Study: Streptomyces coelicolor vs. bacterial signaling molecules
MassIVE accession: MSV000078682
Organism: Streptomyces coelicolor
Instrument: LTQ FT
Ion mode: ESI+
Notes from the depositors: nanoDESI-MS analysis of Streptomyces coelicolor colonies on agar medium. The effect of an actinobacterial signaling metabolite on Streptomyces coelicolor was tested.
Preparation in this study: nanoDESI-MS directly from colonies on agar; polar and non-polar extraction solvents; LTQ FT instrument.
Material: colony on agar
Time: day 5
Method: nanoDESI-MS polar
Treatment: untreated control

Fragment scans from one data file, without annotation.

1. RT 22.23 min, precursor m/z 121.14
73.82 14; 78.84 6; 80.92 3; 90.94 6; 91.97 5; 92.84 100; 93.89 11; 101.83 13; 102.87 44; 103.82 7; 104.89 2

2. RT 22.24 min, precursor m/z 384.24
203.10 28; 229.09 22; 229.94 16; 323.36 8; 339.11 15; 340.15 9; 355.20 13; 356.13 9; 365.09 100; 366.11 65; 367.00 16; 368.23 13; 374.05 8; 374.80 14

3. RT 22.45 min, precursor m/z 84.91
55.78 43; 56.85 100; 66.93 22

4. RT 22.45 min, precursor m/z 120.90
73.88 15; 74.87 2; 78.97 4; 90.85 7; 91.92 4; 92.86 100; 93.82 11; 101.83 21; 102.78 47; 103.85 3

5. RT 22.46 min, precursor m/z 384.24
202.93 55; 229.02 21; 230.04 15; 322.97 22; 325.03 17; 348.19 14; 352.96 15; 354.14 16; 362.14 16; 365.08 84; 366.07 100; 367.10 30; 368.22 24; 374.14 22

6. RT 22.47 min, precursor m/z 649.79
477.16 19; 489.19 21; 507.17 52; 508.11 12; 522.23 12; 550.33 14; 574.20 16; 589.29 50; 590.35 17; 603.25 37; 604.37 14; 630.24 15; 631.29 100; 632.26 37

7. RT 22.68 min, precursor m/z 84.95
55.77 37; 56.73 100; 66.84 24

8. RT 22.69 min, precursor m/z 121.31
78.88 5; 79.86 2; 80.89 7; 90.88 5; 92.79 100; 93.93 23; 94.93 7; 102.92 38; 104.00 13

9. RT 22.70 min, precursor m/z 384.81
203.98 17; 323.94 28; 325.16 18; 333.05 19; 338.52 20; 340.31 25; 355.07 16; 357.03 18; 366.09 100; 367.12 91; 368.17 35; 374.68 12; 375.77 26; 376.70 36

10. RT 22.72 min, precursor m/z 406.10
175.05 28; 238.20 26; 252.12 43; 253.15 19; 309.16 36; 360.29 41; 374.21 34; 375.24 20; 378.08 71; 387.11 73; 388.16 61; 389.25 30; 391.18 100; 396.12 27

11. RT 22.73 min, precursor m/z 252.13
135.04 14; 143.91 5; 195.04 10; 224.14 67; 234.13 16; 237.14 45; 238.12 100

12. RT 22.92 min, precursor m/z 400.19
245.88 4; 250.02 100; 251.22 4; 264.07 4; 284.18 5; 286.06 6; 298.01 46; 339.10 5; 353.24 3; 355.14 5; 381.11 40; 382.11 58; 383.08 7; 390.08 7

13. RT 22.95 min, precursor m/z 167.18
69.96 4; 97.87 7; 119.94 100; 120.94 12; 123.87 3; 124.89 3; 125.80 15; 137.91 8; 138.99 5; 139.90 5; 147.91 5; 148.86 10; 149.93 3

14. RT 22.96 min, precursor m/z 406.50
175.07 18; 238.05 19; 239.10 17; 252.16 33; 266.15 14; 292.17 16; 309.10 27; 360.31 21; 374.34 25; 378.13 37; 387.15 39; 388.18 26; 389.29 26; 391.23 100

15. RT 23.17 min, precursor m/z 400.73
250.07 9; 251.20 14; 271.04 8; 299.10 9; 340.43 8; 356.15 8; 364.10 9; 381.40 7; 382.21 100; 383.08 38; 384.01 10; 384.73 11; 390.59 13; 391.39 18

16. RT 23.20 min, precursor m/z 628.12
385.32 30; 390.36 34; 408.38 28; 465.29 42; 467.20 66; 583.16 22; 584.17 20; 595.54 100; 608.45 23; 609.12 64; 609.72 71; 610.24 45; 610.99 64; 612.42 57

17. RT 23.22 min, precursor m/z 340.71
198.20 3; 216.97 6; 227.21 3; 241.18 4; 257.07 10; 282.73 5; 296.13 4; 304.29 38; 311.93 4; 322.15 100; 323.05 19; 325.00 4; 330.59 8; 331.25 13

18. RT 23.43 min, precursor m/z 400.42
250.03 100; 251.10 11; 286.13 6; 298.00 45; 299.07 5; 339.25 6; 355.23 6; 356.20 5; 369.41 6; 381.16 37; 382.13 84; 383.07 20; 390.15 8; 390.72 9

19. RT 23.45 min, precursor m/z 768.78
554.38 13; 568.28 88; 569.31 33; 650.30 90; 651.33 56; 652.37 18; 667.38 12; 668.30 36; 669.38 14; 733.26 21; 749.49 12; 750.51 73; 751.40 100; 752.42 38

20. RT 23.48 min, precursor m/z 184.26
98.86 11; 108.92 24; 136.96 14; 137.94 9; 138.94 10; 142.82 100; 153.90 13; 154.94 35; 155.97 12; 160.63 12; 164.92 21; 165.92 39; 166.92 42; 174.47 11

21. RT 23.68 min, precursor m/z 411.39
213.05 4; 240.05 5; 255.06 6; 365.12 5; 378.28 67; 379.28 24; 380.29 6; 382.38 7; 392.24 17; 393.20 10; 394.27 4; 395.24 100; 396.24 27; 397.26 4

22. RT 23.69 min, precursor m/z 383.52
191.01 12; 202.97 100; 229.08 11; 246.00 19; 292.59 12; 338.16 11; 339.09 8; 350.35 9; 354.27 17; 364.19 69; 365.09 54; 366.10 45; 367.26 25; 368.20 11

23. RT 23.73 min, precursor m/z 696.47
496.19 4; 580.32 2; 596.29 100; 597.21 31; 634.57 5; 677.37 24; 678.32 54; 679.36 5

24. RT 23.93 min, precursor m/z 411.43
213.07 3; 240.03 5; 255.04 7; 365.05 5; 378.28 69; 379.25 23; 380.27 5; 382.40 7; 392.27 16; 393.21 11; 394.27 4; 395.26 100; 396.26 26; 397.29 4

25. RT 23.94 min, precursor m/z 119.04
57.76 38; 58.77 52; 71.79 100; 72.92 9; 76.85 7; 77.95 2; 78.88 4; 90.91 66; 91.73 3; 92.83 71; 99.97 3; 100.85 8; 101.90 11; 102.78 35

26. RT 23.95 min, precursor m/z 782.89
582.47 42; 583.37 33; 663.12 21; 664.27 47; 665.26 55; 666.50 17; 681.37 16; 682.44 16; 736.59 15; 747.54 19; 763.53 22; 764.28 62; 765.32 100; 766.36 56

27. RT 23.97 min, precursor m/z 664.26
257.08 4; 308.14 2; 465.14 2; 482.28 5; 537.27 8; 564.32 3; 565.23 100; 635.37 12; 636.30 90

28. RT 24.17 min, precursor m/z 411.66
240.07 6; 255.05 7; 365.11 4; 378.24 70; 379.27 26; 380.28 5; 382.37 8; 383.34 3; 392.31 17; 393.28 10; 394.28 5; 395.26 100; 396.25 30; 397.24 4

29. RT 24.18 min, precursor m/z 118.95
57.80 38; 58.82 29; 71.82 100; 72.80 8; 76.88 3; 90.84 56; 92.81 44; 99.80 4; 100.91 3; 101.93 5; 102.90 28

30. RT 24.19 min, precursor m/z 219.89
116.90 42; 132.88 36; 149.05 19; 158.87 96; 173.07 22; 174.88 14; 175.98 100; 176.93 34; 177.77 52; 191.01 25; 195.87 26; 200.99 75; 202.00 70; 202.98 45

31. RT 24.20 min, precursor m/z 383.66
202.96 100; 229.18 7; 246.16 8; 268.24 4; 285.12 4; 322.49 6; 350.24 6; 353.40 8; 354.23 8; 364.16 17; 365.11 25; 366.14 17; 367.25 13; 374.16 6

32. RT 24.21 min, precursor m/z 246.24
117.82 5; 190.13 16; 202.03 100; 228.18 7; 229.14 48; 232.24 17

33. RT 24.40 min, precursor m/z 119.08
57.82 41; 58.78 47; 71.27 2; 71.88 96; 72.84 12; 76.85 3; 78.90 4; 90.84 72; 91.81 3; 92.86 100; 100.00 3; 101.02 5; 101.89 17; 102.87 34

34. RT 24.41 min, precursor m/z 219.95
116.87 47; 132.85 33; 149.18 12; 158.85 100; 160.99 11; 173.04 21; 175.99 90; 176.89 35; 177.88 37; 191.02 27; 192.03 19; 201.09 81; 201.98 60; 202.99 48

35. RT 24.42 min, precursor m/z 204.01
69.80 13; 73.90 13; 142.87 100; 157.00 13; 160.93 12; 161.89 25; 172.89 10; 175.03 16; 175.97 11; 179.80 13; 184.94 68; 185.94 37; 191.37 19; 192.07 22

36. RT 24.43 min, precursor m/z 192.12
134.73 22; 182.48 100; 183.02 39

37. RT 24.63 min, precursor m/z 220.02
116.89 56; 118.96 14; 132.87 35; 158.80 92; 173.07 20; 175.00 15; 175.96 96; 177.03 36; 178.02 28; 190.92 23; 196.94 14; 201.00 100; 201.96 46; 203.09 44

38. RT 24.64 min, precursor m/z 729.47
303.28 20; 319.30 50; 385.33 32; 386.34 34; 401.29 24; 411.29 44; 528.51 24; 529.46 32; 610.35 49; 611.36 40; 683.09 21; 710.10 97; 711.13 100; 712.17 30

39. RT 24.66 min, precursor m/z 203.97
69.79 13; 73.88 9; 142.87 100; 143.94 20; 156.93 16; 161.85 26; 174.99 14; 175.97 11; 179.85 10; 183.03 23; 184.90 59; 185.91 45; 191.25 14; 192.05 28

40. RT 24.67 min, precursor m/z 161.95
104.77 8; 107.95 12; 116.82 4; 120.89 35; 132.58 9; 133.88 48; 135.00 4; 138.74 100; 139.68 11; 143.59 9; 144.95 8; 146.09 3; 156.91 17; 162.13 11

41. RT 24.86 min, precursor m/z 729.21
303.26 64; 319.30 39; 385.19 100; 386.30 24; 409.39 53; 410.39 18; 411.33 18; 527.37 43; 609.37 85; 610.36 50; 684.22 27; 710.02 81; 711.00 75; 712.12 34

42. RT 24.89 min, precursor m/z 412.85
293.06 8; 352.95 16; 376.19 8; 380.27 73; 381.44 9; 382.93 7; 384.19 22; 394.19 71; 395.18 51; 396.21 15; 397.27 100; 398.36 8; 402.63 21; 403.17 19

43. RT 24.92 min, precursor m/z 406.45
175.08 20; 238.03 25; 252.13 34; 253.07 21; 292.27 18; 309.10 31; 360.28 21; 374.33 28; 378.15 46; 387.22 53; 388.19 36; 389.24 29; 391.21 100; 396.74 21

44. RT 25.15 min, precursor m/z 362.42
221.13 24; 222.04 16; 249.04 20; 271.92 31; 280.96 99; 304.16 39; 305.08 33; 318.15 27; 319.21 19; 332.04 39; 343.00 44; 344.02 100; 345.12 51; 353.11 18

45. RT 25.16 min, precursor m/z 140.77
73.89 70; 74.84 3; 80.81 3; 95.86 100; 96.84 5; 97.77 2; 98.73 17; 111.96 3; 112.85 3; 113.82 3; 121.83 2; 122.86 2

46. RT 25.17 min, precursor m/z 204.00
69.96 14; 142.86 100; 143.86 11; 160.89 16; 161.89 32; 173.04 15; 175.03 24; 179.75 14; 182.96 15; 184.92 64; 185.97 35; 187.10 12; 191.35 22; 191.92 31

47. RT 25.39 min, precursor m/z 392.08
161.00 11; 175.03 28; 230.16 19; 238.08 21; 239.07 19; 252.10 42; 253.06 22; 295.15 43; 296.10 11; 306.14 12; 360.25 19; 375.25 16; 377.24 100; 378.23 28

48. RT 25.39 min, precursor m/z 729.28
303.29 59; 319.16 84; 385.28 99; 386.25 37; 401.32 48; 409.28 42; 411.30 74; 527.39 40; 529.43 56; 609.43 93; 610.43 47; 611.46 74; 710.23 100; 711.25 92

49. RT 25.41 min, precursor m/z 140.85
73.90 66; 74.98 4; 80.76 3; 95.85 100; 96.86 5; 98.75 16; 111.84 3; 112.88 2; 113.85 3; 121.89 2; 122.99 2
